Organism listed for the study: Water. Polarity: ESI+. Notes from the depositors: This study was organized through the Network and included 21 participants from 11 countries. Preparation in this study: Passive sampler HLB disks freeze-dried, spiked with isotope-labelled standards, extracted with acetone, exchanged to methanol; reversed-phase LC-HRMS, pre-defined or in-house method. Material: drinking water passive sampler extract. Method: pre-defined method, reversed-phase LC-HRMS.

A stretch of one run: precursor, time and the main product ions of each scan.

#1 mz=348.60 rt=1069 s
m/z,интенсивность
58.0632,207
98.9809,344
164.9175,278
192.0975,235
203.0477,321
203.0517,363
210.1052,683
210.1093,999
327.0711,205
327.0762,235
327.0889,215
330.3391,204
335.1224,264
335.1301,268

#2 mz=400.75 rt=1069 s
m/z,интенсивность
55.0161,856
55.0192,255
81.0684,314
142.9361,255
164.9193,577
164.9247,352
225.1061,323
225.1103,504
225.1166,355
283.2642,999
283.2712,713
297.2714,311
297.2762,314
395.2011,228

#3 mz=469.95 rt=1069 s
m/z,интенсивность
325.1748,238
326.1806,42
443.1862,26
447.3006,999
448.3017,202
449.3069,33
459.1681,20
463.2743,97
464.2689,21

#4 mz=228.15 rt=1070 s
m/z,интенсивность
55.0161,822
55.0526,697
57.0695,789
77.0372,711
79.0524,781
81.0671,655
91.0515,744
91.0542,806
93.0664,830
93.0692,999
105.0675,733
105.0703,674
143.0822,653
143.0855,696

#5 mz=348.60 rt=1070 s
m/z,интенсивность
98.9809,440
164.9176,440
164.9212,253
164.9320,230
186.9109,267
192.0956,268
203.0478,338
210.1073,999
327.0687,248
327.0839,283
332.3221,224
332.3297,401
335.1199,510
335.1251,532

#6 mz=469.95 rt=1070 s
m/z,интенсивность
325.1775,266
326.1782,43
443.1863,51
447.2978,999
448.3048,205
449.3070,36
459.1743,28
463.2714,136
464.2781,36

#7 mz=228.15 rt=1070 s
m/z,интенсивность
55.0161,622
55.0536,799
57.0685,999
67.0533,598
77.0372,682
79.0512,958
79.0537,594
91.0515,751
91.0542,690
93.0678,998
95.0829,573
119.0824,640
143.0838,723
169.0992,669

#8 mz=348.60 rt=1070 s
m/z,интенсивность
98.9823,331
164.9176,313
164.9230,220
164.9284,219
192.0975,232
203.0538,330
210.1073,999
210.1114,966
327.0789,222
327.0839,243
335.1199,325
335.1251,285
335.1328,262
340.3596,265

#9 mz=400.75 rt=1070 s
m/z,интенсивность
55.0151,408
55.0172,508
81.0684,240
164.9140,310
164.9176,424
164.9266,288
225.1083,291
225.1125,260
283.2501,228
283.2595,833
283.2666,999
284.2669,265
309.2743,251
399.1909,234

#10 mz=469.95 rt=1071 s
m/z,интенсивность
164.9212,22
325.1750,305
326.1782,43
443.1804,72
447.3037,999
448.3048,211
449.3130,46
459.1683,37
459.1803,30
463.2744,109
464.2751,30

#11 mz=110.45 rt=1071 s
m/z,интенсивность
51.0211,109
55.0535,163
58.0643,999
59.0698,227
59.0720,264
62.9287,372
65.0374,280
67.0532,124
77.0371,179
79.0524,107
80.9723,123
91.0527,238
93.0433,122
93.0460,98

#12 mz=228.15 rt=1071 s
m/z,интенсивность
55.0161,454
55.0525,854
57.0684,618
77.0359,586
77.0384,455
79.0536,556
81.0671,430
91.0514,999
93.0663,687
93.0704,743
105.0659,438
105.0688,460
111.0424,460
169.1008,551

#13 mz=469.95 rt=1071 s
m/z,интенсивность
164.9174,31
325.1797,243
326.1804,53
443.1888,114
444.1883,33
447.3003,999
448.3044,229
449.3095,37
459.1588,40
463.2770,103
464.2746,40

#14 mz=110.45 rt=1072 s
m/z,интенсивность
51.0211,126
55.0535,171
58.0643,999
59.0709,288
62.9287,384
64.9254,103
65.0374,373
67.0532,145
77.0359,202
77.0384,176
79.0536,161
80.9723,176
91.0527,292
93.0420,144

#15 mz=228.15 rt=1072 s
m/z,интенсивность
55.0171,566
55.0515,778
55.0535,679
57.0684,999
67.0521,478
77.0347,703
77.0371,580
79.0524,691
81.0696,584
91.0527,907
93.0691,812
95.0842,611
105.0673,552
105.0702,525

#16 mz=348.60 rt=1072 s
m/z,интенсивность
57.0684,200
73.0439,196
91.0527,203
98.9808,336
98.9850,392
154.1195,218
164.9174,231
210.0990,277
210.1091,999
210.1173,231
327.0734,227
327.0785,225
335.1221,367
335.1350,201

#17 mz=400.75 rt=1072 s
m/z,интенсивность
55.0150,431
55.0181,253
142.9360,405
164.9174,597
164.9264,303
164.9300,264
180.8914,268
225.1059,290
283.2616,999
284.2666,271
297.2760,250
309.2715,384
309.2765,382
309.2814,410

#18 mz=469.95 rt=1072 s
m/z,интенсивность
164.9174,42
325.1746,278
326.1804,63
441.3024,30
443.1859,191
444.1853,45
445.1740,26
445.1918,30
447.3003,999
448.3044,208
449.3006,31
459.1617,90
463.2709,136
464.2776,30

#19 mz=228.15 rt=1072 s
m/z,интенсивность
55.0526,805
57.0685,807
67.0522,501
77.0360,604
79.0537,629
81.0684,489
81.0710,551
91.0515,722
93.0678,999
105.0689,753
119.0840,535
135.1144,476
155.0675,475
215.1223,582

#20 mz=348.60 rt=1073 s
m/z,интенсивность
98.9809,292
164.9176,308
164.9212,370
192.0957,268
203.0518,358
210.1094,999
326.9545,242
326.9622,320
327.0789,365
332.3273,246
332.3350,251
335.1200,479
335.1252,441
335.1303,347

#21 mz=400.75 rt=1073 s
m/z,интенсивность
142.9378,433
142.9429,382
164.9122,244
164.9194,580
164.9248,308
180.8916,191
283.2596,999
283.2643,846
283.2785,197
284.2646,226
309.2744,336
309.2793,373
395.2014,199
399.1854,212

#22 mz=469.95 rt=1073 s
m/z,интенсивность
164.9194,71
325.1776,274
326.1783,55
443.1835,342
444.1918,85
445.1835,59
447.3008,999
448.3049,247
455.3111,39
459.1654,160
460.1616,35
461.1589,34
463.2715,117
464.2692,44

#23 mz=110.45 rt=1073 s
m/z,интенсивность
51.0222,119
55.0536,153
58.0643,999
59.0710,242
62.9288,356
65.0364,252
65.0409,98
67.0510,90
67.0533,92
77.0372,153
77.0397,94
80.9724,113
91.0528,263
93.0434,112

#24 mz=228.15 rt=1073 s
m/z,интенсивность
55.0526,999
57.0674,663
57.0706,626
67.0522,426
77.0360,534
77.0385,687
79.0525,582
81.0684,528
91.0528,970
93.0665,809
95.0829,505
105.0675,771
119.0840,511
133.1002,487

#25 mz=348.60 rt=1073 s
m/z,интенсивность
57.0685,308
98.9809,512
98.9837,434
164.9176,302
164.9230,313
192.0976,389
210.1053,999
210.1094,821
327.0713,377
327.0764,364
332.3350,383
335.1200,295
335.1252,391
335.1328,405

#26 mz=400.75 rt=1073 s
m/z,интенсивность
81.0684,270
142.9345,293
142.9378,313
164.9158,359
164.9194,540
164.9230,443
164.9266,455
283.2502,317
283.2549,666
283.2643,999
284.2670,314
309.2769,375
327.0764,246
399.1713,247

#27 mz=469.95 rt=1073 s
m/z,интенсивность
164.9194,109
325.1750,304
326.1833,74
443.1835,692
444.1859,169
445.1835,129
447.2979,999
447.3276,52
448.3019,241
449.3012,54
455.3141,85
459.1624,257
460.1586,52
463.2746,171

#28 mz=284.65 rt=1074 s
m/z,интенсивность
57.0673,999
57.0695,784
60.0796,857
60.0818,824
71.0836,511
81.0683,572
88.0729,567
109.1012,453
164.9192,470
201.0402,474
201.0441,745
225.1586,532
279.0927,654
279.0974,462

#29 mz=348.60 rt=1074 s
m/z,интенсивность
58.0643,276
98.9836,382
164.9210,253
185.0384,229
203.0535,298
210.1071,905
210.1111,999
327.0785,395
335.1169,293
335.1221,330
335.1272,435
335.1349,360
336.1328,280
341.2066,240

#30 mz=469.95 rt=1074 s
m/z,интенсивность
164.9192,146
325.1746,346
441.2905,79
443.1828,999
443.2154,80
444.1852,180
445.1769,130
447.2972,876
448.3043,274
455.3104,86
459.1647,431
461.1613,150
461.1733,80
463.2769,109

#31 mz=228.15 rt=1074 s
m/z,интенсивность
55.0525,799
57.0695,919
58.0632,480
77.0384,645
79.0548,623
91.0514,999
91.0541,842
93.0690,915
93.0717,513
95.0855,485
105.0673,695
111.0424,475
119.0838,473
155.0672,486

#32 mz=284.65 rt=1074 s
m/z,интенсивность
57.0684,661
57.0705,364
60.0796,999
67.0532,398
81.0670,363
81.0708,419
95.0869,508
109.0998,465
164.9192,481
164.9246,435
201.0402,575
201.0441,882
279.0927,580
279.0974,521

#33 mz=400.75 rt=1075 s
m/z,интенсивность
109.0998,376
142.9359,607
142.9426,295
164.9156,504
164.9192,739
164.9246,382
283.2592,999
283.2639,973
309.2764,381
309.2814,242
311.2917,215
327.0759,303
383.3165,230
399.1792,255

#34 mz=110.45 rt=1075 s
m/z,интенсивность
51.0221,103
55.0535,162
58.0643,999
59.0720,328
62.9276,456
64.9242,106
65.0374,336
67.0521,97
77.0359,201
79.0524,122
80.9723,162
91.0527,245
91.0554,182
93.0433,140

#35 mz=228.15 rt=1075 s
m/z,интенсивность
55.0504,647
55.0525,999
57.0673,740
57.0695,983
67.0544,569
69.0683,596
77.0371,644
77.0396,750
79.0511,557
81.0696,745
91.0500,859
93.0677,817
105.0673,630
119.0823,591

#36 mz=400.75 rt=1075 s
m/z,интенсивность
142.9343,272
142.9376,436
142.9410,253
164.9174,498
164.9210,457
164.9264,237
283.2498,245
283.2569,599
283.2640,999
283.2758,440
284.2572,238
309.2789,260
309.2839,238
385.2264,271

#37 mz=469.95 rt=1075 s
m/z,интенсивность
164.9174,176
325.1696,107
325.1898,119
441.2877,85
441.3024,121
443.1888,999
444.1942,171
445.1859,146
447.3003,376
448.2984,116
449.3720,95
455.3105,129
459.1678,416
461.1643,108

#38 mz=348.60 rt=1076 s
m/z,интенсивность
98.9836,574
164.9156,269
164.9192,259
192.0993,295
203.0476,374
203.0516,298
210.1071,999
210.1132,625
332.3320,300
335.1196,314
335.1247,393
341.1989,242
341.2067,682
341.2144,599

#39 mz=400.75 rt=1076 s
m/z,интенсивность
142.9360,590
164.9174,670
180.8970,204
184.8857,231
186.9088,242
283.2616,999
284.2619,241
306.8544,200
309.2789,462
311.2968,311
327.0658,260
372.3448,210
381.2060,253
399.1765,327

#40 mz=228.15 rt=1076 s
m/z,интенсивность
55.0525,999
57.0663,610
57.0684,956
67.0555,584
77.0347,813
77.0384,980
79.0511,693
79.0536,719
81.0671,743
81.0696,843
91.0500,916
91.0541,936
93.0677,895
121.0620,575

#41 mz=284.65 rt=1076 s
m/z,интенсивность
55.0525,560
57.0684,815
57.0716,599
60.0796,999
60.0829,678
69.0683,672
81.0683,479
81.0708,838
109.0969,643
149.0212,479
161.1319,833
164.9192,616
201.0461,989
279.0881,589

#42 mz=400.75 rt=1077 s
m/z,интенсивность
81.0683,281
142.9376,244
164.9174,594
164.9210,500
164.9264,263
186.9087,211
186.9126,221
283.2663,999
283.2781,208
284.2571,210
284.2690,251
297.2760,327
309.2789,275
381.1977,210

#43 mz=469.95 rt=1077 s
m/z,интенсивность
164.9174,290
180.8895,157
441.2935,197
443.1829,999
444.1942,294
445.1918,180
447.2824,167
447.2943,312
449.3661,199
455.2955,163
455.3165,204
459.1647,693
460.1549,153
460.1760,155

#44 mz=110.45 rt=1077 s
m/z,интенсивность
51.0221,118
55.0535,143
58.0643,999
59.0709,242
59.0752,104
62.9276,318
64.9265,93
65.0374,248
67.0521,95
77.0371,176
79.0536,101
80.9723,139
91.0527,256
93.0433,129

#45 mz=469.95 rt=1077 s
m/z,интенсивность
164.9210,393
180.8913,150
325.1721,160
441.2935,227
443.1829,999
444.1882,223
445.1918,161
447.3032,231
448.2657,170
449.3720,244
455.3134,254
459.1617,588
460.1580,179
465.3399,174

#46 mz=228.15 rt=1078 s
m/z,интенсивность
55.0514,699
55.0535,847
57.0684,878
67.0509,502
77.0371,999
79.0510,572
81.0683,599
91.0513,673
91.0540,899
93.0690,988
105.0673,561
105.0716,476
107.0827,476
215.1260,494

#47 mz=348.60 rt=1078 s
m/z,интенсивность
98.9835,315
164.9191,372
164.9227,255
192.0991,279
210.1090,999
327.0757,383
327.0833,398
332.3266,233
335.1193,361
335.1296,286
335.1347,223
341.2090,921
341.2168,822
342.2133,255

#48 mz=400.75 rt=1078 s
m/z,интенсивность
142.9325,203
164.9173,515
164.9209,694
283.2519,341
283.2614,999
283.2732,370
297.2709,252
297.2782,323
309.2713,255
309.2812,292
311.2866,190
381.2029,306
381.2084,189
385.2398,185

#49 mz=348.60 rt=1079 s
m/z,интенсивность
57.0684,289
98.9807,342
164.9173,278
186.9144,180
192.0991,240
203.0494,207
210.1131,722
326.9691,184
327.0833,281
332.3266,186
335.1270,326
335.1424,224
341.2142,999
342.2184,264

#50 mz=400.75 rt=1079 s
m/z,интенсивность
142.9358,217
164.9209,623
180.8893,209
184.8836,144
186.9105,226
283.2637,999
284.2640,213
297.2782,263
309.2836,302
327.0808,144
381.2084,309
383.3108,152
385.2426,148
399.1733,207

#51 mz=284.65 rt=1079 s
m/z,интенсивность
57.0684,843
60.0775,587
60.0807,916
69.0706,469
95.0869,492
134.0930,499
134.0963,534
149.0213,581
164.9174,999
164.9228,517
201.0402,528
201.0462,923
279.0881,636
279.0952,684

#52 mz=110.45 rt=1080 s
m/z,интенсивность
51.0211,103
55.0515,130
55.0536,164
58.0643,999
59.0720,256
62.9276,290
65.0374,280
67.0521,97
77.0371,166
79.0511,112
79.0536,123
80.9723,141
91.0527,230
93.0433,140

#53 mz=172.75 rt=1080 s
m/z,интенсивность
55.0525,999
55.0556,394
57.0684,283
62.9276,396
67.0521,920
70.0624,264
77.0371,290
79.0536,361
81.0671,335
91.0527,324
95.0842,274
109.0969,330
109.0998,251
135.0424,300

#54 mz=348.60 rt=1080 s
m/z,интенсивность
57.0663,224
98.9822,427
164.9210,374
192.0993,182
203.0536,279
210.1071,786
327.0785,200
328.0796,191
332.3294,251
335.1222,298
337.2379,237
340.3567,253
341.2067,999
342.2161,473

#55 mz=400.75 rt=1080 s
m/z,интенсивность
142.9343,139
164.9228,483
186.9068,215
225.1186,136
283.2592,999
284.2596,181
284.2690,301
297.2784,187
309.2814,212
311.2893,157
327.0811,281
381.2005,195
385.2402,216
399.1680,164

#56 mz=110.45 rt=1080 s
m/z,интенсивность
51.0211,85
55.0536,212
58.0643,999
59.0720,229
62.9276,330
64.9254,86
65.0374,284
67.0533,147
77.0372,174
79.0536,114
80.9723,146
91.0528,236
93.0407,77
93.0434,144

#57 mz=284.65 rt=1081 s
m/z,интенсивность
55.0525,412
57.0663,679
57.0695,778
60.0797,799
69.0683,620
71.0825,458
81.0696,530
149.0196,498
149.0247,866
164.9157,445
164.9211,470
201.0443,999
201.0482,774
279.0906,716

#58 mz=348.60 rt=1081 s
m/z,интенсивность
98.9850,313
164.9175,339
164.9211,429
192.0955,312
192.1013,313
203.0477,309
210.1093,999
210.1154,824
210.1194,372
335.1197,297
335.1274,351
341.2068,762
341.2146,639
342.2137,349

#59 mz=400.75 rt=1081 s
m/z,интенсивность
164.9193,655
164.9265,281
180.8914,193
186.9146,299
283.2617,999
283.2736,367
284.2668,191
309.2741,290
309.2816,266
327.0787,219
379.2134,231
381.2007,312
381.2061,272
399.1823,220

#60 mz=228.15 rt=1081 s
m/z,интенсивность
55.0525,675
57.0684,999
58.0632,477
77.0372,972
79.0524,697
81.0671,576
91.0514,558
91.0541,649
93.0677,906
105.0674,519
107.0480,603
119.0823,517
215.1221,459
215.1242,459
